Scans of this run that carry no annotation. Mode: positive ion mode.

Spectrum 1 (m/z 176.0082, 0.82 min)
95.008 100
86.001 49
104.012 38
86.997 25
116.005 21
76.995 17
77.985 15
125.012 14
106.999 9
96.003 9
146.003 6
79.019 6
118.001 6
94.970 4

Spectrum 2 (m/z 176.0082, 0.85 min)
95.008 100
104.013 28
116.006 28
86.002 27
76.997 20
125.009 15
106.997 8
146.009 6
117.003 5
96.014 5
95.132 4
78.993 4
78.014 4
97.002 4

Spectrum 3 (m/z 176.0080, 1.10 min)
95.008 100
86.003 56
104.012 43
125.009 13
97.004 11
116.998 11
86.991 11
116.004 10
105.013 10
146.006 10
106.998 9
98.015 7
102.950 7
80.983 6

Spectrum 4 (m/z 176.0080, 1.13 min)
95.009 100
104.013 53
86.002 45
116.005 30
76.998 25
86.992 17
95.999 12
146.008 8
95.117 7
97.000 7
87.996 7
137.001 6
118.083 5
79.022 5

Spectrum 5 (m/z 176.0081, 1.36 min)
95.009 100
116.006 66
86.002 50
104.015 31
96.006 29
106.998 17
76.998 15
86.995 13
94.987 10
109.986 9
117.004 8
107.136 8
108.995 7
146.008 6

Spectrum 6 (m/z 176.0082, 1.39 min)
95.009 100
86.002 62
104.013 33
116.002 19
86.994 17
76.988 14
146.004 13
109.987 13
117.007 9
119.925 9
125.010 8
120.958 7
103.848 6
86.881 6

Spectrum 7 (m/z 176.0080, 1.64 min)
95.008 100
116.006 34
104.014 24
86.002 19
95.998 16
76.998 12
86.989 11
107.002 9
73.023 7
109.027 6
125.011 5
118.006 5
116.982 5
98.002 5

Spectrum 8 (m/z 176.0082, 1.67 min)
95.009 100
104.013 59
86.003 49
116.006 38
106.999 15
118.994 10
76.978 10
78.996 7
116.989 7
120.002 7
125.009 7
76.897 6
98.983 6
77.989 5

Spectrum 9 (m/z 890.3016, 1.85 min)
437.143 100
107.049 63
317.099 34
438.148 16
281.078 16
271.096 14
147.043 14
419.130 12
323.091 12
299.090 10
341.103 10
253.087 10
295.098 9
401.125 7

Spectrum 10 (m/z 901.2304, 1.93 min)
289.069 100
153.016 55
243.065 32
149.025 31
271.065 27
215.073 26
290.077 24
195.035 14
127.035 12
163.038 11
171.077 10
272.061 10
283.044 8
137.056 8

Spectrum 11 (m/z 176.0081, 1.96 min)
95.008 100
86.002 53
104.014 52
116.006 31
125.010 24
146.004 20
107.000 14
77.994 12
116.994 6
105.012 6
109.024 5
76.999 5
96.000 4
120.965 4

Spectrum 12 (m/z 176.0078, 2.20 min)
95.009 100
116.005 43
86.002 37
104.013 22
95.998 20
146.007 16
86.992 15
117.999 10
125.006 8
120.004 5
94.064 5
87.999 4
77.941 4
107.003 4

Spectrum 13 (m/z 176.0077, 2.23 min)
95.009 100
86.003 56
104.014 39
116.005 38
95.997 18
86.991 12
76.999 12
125.009 8
72.989 7
97.005 7
95.093 5
99.986 5
106.998 4
146.006 4

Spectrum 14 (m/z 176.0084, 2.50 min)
95.008 100
86.003 32
76.998 26
116.005 18
104.013 15
86.994 14
95.997 10
125.007 10
146.008 5
106.997 4
88.000 4
118.000 4
97.005 3
116.992 3

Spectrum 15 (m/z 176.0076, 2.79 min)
95.009 100
86.004 39
116.005 27
104.016 27
86.995 16
125.010 11
95.999 10
117.997 9
118.993 8
76.998 6
146.009 5
77.995 5
103.987 4
95.106 4

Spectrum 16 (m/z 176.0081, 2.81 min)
95.008 100
86.003 43
104.015 35
95.998 22
125.012 18
116.005 17
97.993 7
77.990 6
146.010 6
99.989 5
99.006 5
118.003 4
137.998 4
116.113 4

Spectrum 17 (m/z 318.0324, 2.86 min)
162.974 100
84.959 98
180.985 51
240.988 41
198.998 27
295.003 23
170.998 17
277.005 16
226.133 15
197.132 14
315.031 13
136.007 13
150.005 12
191.025 12

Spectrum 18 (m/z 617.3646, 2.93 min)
455.315 100
617.366 88
437.308 53
267.144 35
147.081 34
419.300 23
135.078 22
107.087 20
309.187 19
105.070 19
456.321 18
121.101 17
93.069 17
438.311 17

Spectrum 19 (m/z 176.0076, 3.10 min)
95.009 100
86.003 35
104.016 31
116.003 27
125.009 20
76.995 18
137.004 11
77.987 9
107.000 7
86.991 5
146.070 4
129.006 3
94.931 3
100.974 3

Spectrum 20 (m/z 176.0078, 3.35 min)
95.010 100
104.014 80
86.004 68
76.998 25
96.008 21
86.995 19
116.006 19
146.008 19
125.007 18
77.994 10
106.993 7
116.990 7
137.002 5
97.996 5

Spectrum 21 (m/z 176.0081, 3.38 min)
95.009 100
104.014 42
86.003 41
95.999 17
116.008 15
146.006 12
86.993 9
77.990 6
109.975 4
136.958 4
87.989 4
108.995 3
99.095 3
94.979 3

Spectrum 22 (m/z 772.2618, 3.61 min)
227.069 100
249.052 33
228.072 21
397.126 12
267.060 5
250.056 4
398.129 3
309.074 3
229.077 3

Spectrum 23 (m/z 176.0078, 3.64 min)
95.008 100
116.005 54
104.015 42
76.997 23
86.002 18
118.005 9
107.000 7
96.998 7
117.002 7
170.968 5
146.005 5
125.007 4
102.953 4
86.974 4

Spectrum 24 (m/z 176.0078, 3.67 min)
95.009 100
104.014 67
86.005 46
116.006 23
125.013 17
76.995 12
146.007 11
79.022 8
137.926 7
120.001 7
86.992 5
102.953 5
77.980 5
86.108 5

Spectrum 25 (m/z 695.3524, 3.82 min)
313.144 100
257.081 28
314.147 14
271.096 8
215.033 4
259.094 3
315.162 3
203.031 3
229.085 2
258.079 2

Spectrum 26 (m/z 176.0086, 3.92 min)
95.008 100
86.003 54
116.006 29
104.015 23
106.999 19
96.010 17
76.998 11
86.988 11
87.997 11
97.003 9
77.989 7
146.004 7
94.987 7
137.003 6

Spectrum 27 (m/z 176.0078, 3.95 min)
95.009 100
86.002 28
116.009 27
104.014 18
96.007 17
146.009 14
125.011 13
152.984 7
87.997 6
109.984 5
102.949 5
95.910 3

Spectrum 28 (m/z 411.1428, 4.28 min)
271.061 100
341.105 53
271.005 13
285.259 5

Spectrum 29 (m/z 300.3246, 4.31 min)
300.327 100
149.142 23
152.959 16
205.197 12
111.116 9
206.201 8
140.953 7
282.321 7
93.998 6
107.081 4

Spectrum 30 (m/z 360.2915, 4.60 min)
79.021 100
282.279 54
265.244 19
135.116 17
247.246 10
80.022 9
97.066 8
95.087 8
283.283 6
168.154 6
93.059 5
142.120 5
282.333 4
195.176 4

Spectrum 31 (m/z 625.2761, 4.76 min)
625.280 100
259.093 37
529.225 31
203.025 16
313.143 15
215.039 15
257.083 15
597.282 14
379.197 13
175.037 11
557.193 9
217.048 9
202.063 8
217.087 7

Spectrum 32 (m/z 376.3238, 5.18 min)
298.313 100
79.019 97
299.315 34
170.154 6
93.074 6
88.068 4
228.235 4

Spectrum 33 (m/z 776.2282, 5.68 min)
355.071 100
299.062 85
225.045 69
285.010 60
371.101 46
429.097 34
359.028 33
223.064 28
356.069 27
281.053 24
167.057 21
91.058 17
445.126 17
301.058 16

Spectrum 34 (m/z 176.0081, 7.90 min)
95.009 100
86.003 36
104.014 35
116.006 24
76.998 16
86.994 8
95.998 7
146.008 7
125.012 7
107.001 5
77.988 4
107.989 4
85.979 3
105.016 3

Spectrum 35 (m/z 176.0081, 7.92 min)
95.009 100
86.003 43
116.007 30
104.014 28
86.994 16
76.998 13
125.012 11
107.001 11
146.008 10
95.999 9
97.997 6
137.002 5
116.995 5
97.007 3

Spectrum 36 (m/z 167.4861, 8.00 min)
101.999 100
100.001 84
97.082 17
102.999 17
102.083 16
108.016 15
111.004 14
78.015 14
155.955 14
138.019 12
114.017 12
151.999 11
153.961 9
100.989 8

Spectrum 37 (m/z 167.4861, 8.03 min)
101.999 100
108.017 91
138.019 72
100.003 48
111.004 44
100.994 29
109.007 26
78.014 14
110.010 13
91.987 13
69.999 13
107.980 10
138.991 10
151.997 9

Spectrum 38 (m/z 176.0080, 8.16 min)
95.009 100
86.003 52
104.014 38
116.005 16
86.994 15
125.011 12
146.006 11
76.995 8
95.998 7
77.987 6
86.077 6
118.943 5
85.866 4
86.048 4

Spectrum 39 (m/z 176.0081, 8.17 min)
95.009 100
86.002 40
116.005 22
104.013 20
86.994 20
102.952 14
146.007 11
77.987 10
107.000 7
88.000 7
76.998 6
108.008 5
100.982 5
97.001 5

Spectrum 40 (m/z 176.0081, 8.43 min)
95.009 100
116.005 82
86.002 62
104.013 27
86.994 16
109.988 12
97.005 9
77.986 8
137.011 7
86.981 7
108.010 7
152.989 7
76.997 6
125.011 6

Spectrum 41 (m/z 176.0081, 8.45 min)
95.009 100
104.013 46
86.001 42
116.004 22
77.000 16
86.991 10
146.001 9
125.012 8
116.996 7
102.952 7
108.013 6
118.001 5
97.995 4
96.007 4

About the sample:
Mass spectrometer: Maxis II HD Bruker q-TOF
Study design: A spectral library of natural product standards from the NIH NGC collection, analysed by untargeted LC-MS/MS in positive ionization mode. Each run is a pooled well of pure compounds from a 96-well plate, so there are no experimental groups to compare.
Sample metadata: run type: standard; material: 5-[(E)-2-(4-hydroxy-3-methoxyphenyl)ethenyl]benzene-1,3-diol
Data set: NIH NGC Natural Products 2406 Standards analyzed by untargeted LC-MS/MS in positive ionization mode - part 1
